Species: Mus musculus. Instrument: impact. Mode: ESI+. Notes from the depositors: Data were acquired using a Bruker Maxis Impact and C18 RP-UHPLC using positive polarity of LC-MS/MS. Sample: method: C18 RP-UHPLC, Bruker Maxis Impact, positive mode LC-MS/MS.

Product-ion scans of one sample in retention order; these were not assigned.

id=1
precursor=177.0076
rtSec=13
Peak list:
Ion at 60.0600, int. 2.7;
Ion at 68.0495, int. 2.5;
Ion at 70.0666, int. 100.0;
Ion at 71.0694, int. 9.6;
Ion at 84.0800, int. 4.2;
Ion at 98.0630, int. 3.7;
Ion at 116.0719, int. 11.8;
Ion at 130.0970, int. 35.1;
Ion at 158.0890, int. 3.0;
Ion at 175.1194, int. 3.8

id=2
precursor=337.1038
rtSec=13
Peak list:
Ion at 140.0674, int. 19.8;
Ion at 169.9853, int. 20.7;
Ion at 175.1179, int. 9.6;
Ion at 191.0410, int. 34.1;
Ion at 191.0771, int. 100.0;
Ion at 192.0220, int. 21.8;
Ion at 192.0802, int. 13.6;
Ion at 199.9903, int. 10.7;
Ion at 200.0388, int. 8.8;
Ion at 219.0847, int. 13.9

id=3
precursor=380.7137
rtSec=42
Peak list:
Ion at 136.0614, int. 15.5;
Ion at 145.0963, int. 3.4;
Ion at 162.0771, int. 24.7;
Ion at 173.0916, int. 4.0;
Ion at 188.0565, int. 15.0;
Ion at 192.0513, int. 15.3;
Ion at 206.0667, int. 10.6;
Ion at 234.0627, int. 15.7;
Ion at 252.0724, int. 100.0;
Ion at 253.0743, int. 4.8

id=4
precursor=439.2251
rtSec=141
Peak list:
Ion at 70.0667, int. 19.5;
Ion at 110.0714, int. 100.0;
Ion at 143.1175, int. 36.6;
Ion at 199.1077, int. 34.4;
Ion at 215.1387, int. 66.4;
Ion at 221.1036, int. 28.9;
Ion at 227.1025, int. 40.1;
Ion at 354.1728, int. 24.6;
Ion at 356.1454, int. 23.6;
Ion at 396.1510, int. 19.6

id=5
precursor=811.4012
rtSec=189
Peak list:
Ion at 126.0546, int. 23.7;
Ion at 167.0340, int. 15.4;
Ion at 186.0759, int. 30.9;
Ion at 197.0434, int. 14.1;
Ion at 204.0867, int. 48.5;
Ion at 215.1391, int. 22.1;
Ion at 274.0914, int. 100.0;
Ion at 292.1026, int. 28.4;
Ion at 315.1661, int. 17.3;
Ion at 751.4347, int. 28.1

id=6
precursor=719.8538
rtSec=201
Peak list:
Ion at 86.0976, int. 17.9;
Ion at 136.0751, int. 11.7;
Ion at 173.1284, int. 14.4;
Ion at 175.1183, int. 27.0;
Ion at 201.1228, int. 16.5;
Ion at 285.1185, int. 15.4;
Ion at 361.1818, int. 10.5;
Ion at 628.3422, int. 100.0;
Ion at 629.3459, int. 26.6;
Ion at 719.8572, int. 13.1

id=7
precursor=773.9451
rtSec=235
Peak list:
Ion at 126.0221, int. 19.1;
Ion at 337.2531, int. 19.5;
Ion at 338.2560, int. 5.5;
Ion at 355.2638, int. 12.4;
Ion at 462.2680, int. 47.7;
Ion at 463.2710, int. 15.5;
Ion at 480.2782, int. 100.0;
Ion at 481.2812, int. 32.4;
Ion at 482.2796, int. 9.5;
Ion at 498.2882, int. 6.8

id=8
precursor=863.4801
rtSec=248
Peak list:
Ion at 126.0221, int. 22.9;
Ion at 187.1080, int. 100.0;
Ion at 337.2546, int. 22.8;
Ion at 383.2318, int. 23.3;
Ion at 462.2664, int. 82.1;
Ion at 463.2681, int. 22.6;
Ion at 480.2801, int. 22.6;
Ion at 496.2742, int. 32.5;
Ion at 497.2759, int. 15.9;
Ion at 716.3033, int. 26.6

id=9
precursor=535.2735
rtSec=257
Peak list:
Ion at 126.0213, int. 13.4;
Ion at 148.0037, int. 32.2;
Ion at 319.2432, int. 13.0;
Ion at 337.2534, int. 44.8;
Ion at 413.2674, int. 13.9;
Ion at 462.2679, int. 100.0;
Ion at 463.2711, int. 31.8;
Ion at 484.2488, int. 15.4;
Ion at 500.2157, int. 22.2;
Ion at 518.2239, int. 16.3

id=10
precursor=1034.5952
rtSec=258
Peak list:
Ion at 337.2529, int. 11.6;
Ion at 462.2681, int. 100.0;
Ion at 463.2713, int. 29.6;
Ion at 464.2692, int. 8.3;
Ion at 480.2785, int. 51.0;
Ion at 481.2816, int. 15.4;
Ion at 498.2892, int. 32.5;
Ion at 499.2924, int. 10.3;
Ion at 516.2997, int. 12.4;
Ion at 1031.5922, int. 8.3

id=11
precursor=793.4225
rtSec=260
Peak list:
Ion at 337.2531, int. 25.8;
Ion at 338.2568, int. 7.5;
Ion at 462.2689, int. 100.0;
Ion at 463.2708, int. 31.8;
Ion at 464.2672, int. 9.5;
Ion at 480.2778, int. 21.5;
Ion at 500.2143, int. 34.7;
Ion at 501.2170, int. 10.2;
Ion at 518.2255, int. 10.3;
Ion at 554.2448, int. 15.1

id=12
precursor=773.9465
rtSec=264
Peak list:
Ion at 319.2418, int. 5.0;
Ion at 337.2532, int. 23.8;
Ion at 338.2574, int. 7.9;
Ion at 462.2683, int. 100.0;
Ion at 463.2712, int. 33.5;
Ion at 464.2687, int. 10.1;
Ion at 480.2780, int. 25.5;
Ion at 481.2815, int. 7.9;
Ion at 498.2880, int. 11.5;
Ion at 554.2504, int. 4.8
